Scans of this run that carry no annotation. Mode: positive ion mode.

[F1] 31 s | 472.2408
59.0645 49
86.0729 296
86.0981 33
88.1146 24
151.0715 11
177.0867 10
193.1011 12
301.1534 17
332.1118 18
351.1762 16
351.8841 19
387.1846 10
389.1673 10
395.1794 12
401.2630 10
412.1726 22
412.1931 18
413.1823 13
419.2781 22
419.2964 13
431.1816 10
437.1487 13
437.2018 16
437.2328 40
437.2529 12
437.2834 35
437.3641 10
454.2272 11
455.0850 11
455.1531 13
455.1831 27
455.2097 23
455.2382 17
455.3308 28
455.3710 13
472.2450 999

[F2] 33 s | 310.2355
65.0445 7
88.1117 25
93.0366 8
99.0787 7
101.0605 42
149.0213 58
152.1083 7
155.0822 12
156.9963 54
165.0958 9
171.1151 16
180.1128 8
219.1102 8
229.1036 9
237.1098 20
250.1047 9
250.1762 677
251.0359 50
257.1598 7
261.1957 9
265.1814 33
268.1438 12
274.1867 17
275.1081 12
275.1986 38
279.1399 12
292.1672 7
292.1986 22
292.2180 35
292.2396 7
293.0840 297
293.1375 11
293.1774 200
293.2056 39
293.2297 7
310.2343 999

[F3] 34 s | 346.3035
59.0625 359
88.1133 47
98.9838 495
102.1314 31
129.0570 29
145.1025 45
149.0285 31
149.0613 31
167.1116 41
174.9924 243
175.1176 32
176.9892 166
177.1235 32
179.1457 32
187.0784 45
251.0035 128
252.9956 331
254.2434 37
257.1943 29
263.1085 29
265.1818 39
269.1580 36
275.1913 62
275.2075 82
293.2123 239
295.2272 37
311.1574 70
311.1794 43
311.2199 357
311.2405 49
328.2210 53
329.0047 999
329.0865 83
329.1781 112
329.2354 148
346.3062 818

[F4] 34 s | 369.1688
59.0642 65
88.1135 24
95.0877 41
103.0567 35
105.0706 312
128.9575 55
138.0678 39
159.0763 24
167.0837 25
184.0609 21
185.0963 26
186.1299 31
213.0648 56
215.1401 23
242.1953 50
249.0523 30
270.1841 32
277.2162 45
288.2036 74
291.1958 20
298.1930 20
301.1346 49
301.1451 84
308.9488 20
308.9826 61
308.9984 20
309.2168 20
310.1656 34
316.2080 45
334.2099 194
351.1997 50
351.2392 29
351.2539 22
352.2068 46
352.2240 47
369.1661 999

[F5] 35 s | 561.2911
116.0711 28
145.1124 13
146.1070 11
149.0656 10
157.1198 11
158.0909 37
175.1184 999
396.8643 10
499.0611 23
501.0464 11
501.1809 31
526.2670 12
526.3398 17
561.2992 447

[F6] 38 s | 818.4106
119.0865 72
135.0800 13
267.1222 22
281.1392 56
387.1788 279
397.2014 15
404.2068 159
415.2124 999
432.2367 454
437.1875 12
818.4023 429

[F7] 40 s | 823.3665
409.1625 239
437.1929 999
438.1926 13
823.3643 364

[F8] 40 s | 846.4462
119.0853 92
135.0811 24
281.1392 51
397.2016 11
415.2098 999
432.2377 526
846.4441 348

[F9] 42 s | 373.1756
59.0631 828
98.9756 8
148.0225 13
263.2371 28
271.9402 66
286.1402 10
355.1792 29
355.2251 14
355.2833 21
356.1120 50
356.2493 9
356.2643 11
357.2169 23
373.1752 999

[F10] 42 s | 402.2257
88.0761 24
88.1125 999
119.0844 11
256.9930 14
281.1298 47
293.2094 91
297.1283 15
301.1368 12
301.1515 26
331.2768 30
367.1749 22
367.2498 115
385.2067 30
385.2422 17
385.2657 25
402.2216 975

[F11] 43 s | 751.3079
337.1042 123
437.1924 999
438.1999 17
751.3112 203

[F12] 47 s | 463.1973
59.0626 215
102.1268 12
131.0432 9
163.0774 10
180.9731 8
242.0869 9
259.1642 9
296.8702 23
301.1345 6
301.1511 15
340.8723 28
341.0320 11
341.2079 7
342.0219 75
363.2385 14
364.3115 22
401.0173 15
403.0860 15
403.1359 10
403.1858 31
403.2079 8
405.2112 8
428.2415 28
428.3116 16
430.0894 20
445.0427 8
445.2481 20
445.3142 28
446.0958 12
446.1119 7
446.1301 20
446.2237 72
446.2656 14
463.2027 999

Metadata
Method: QTOF positive mode
Material: lipid standards
Run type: standard
Data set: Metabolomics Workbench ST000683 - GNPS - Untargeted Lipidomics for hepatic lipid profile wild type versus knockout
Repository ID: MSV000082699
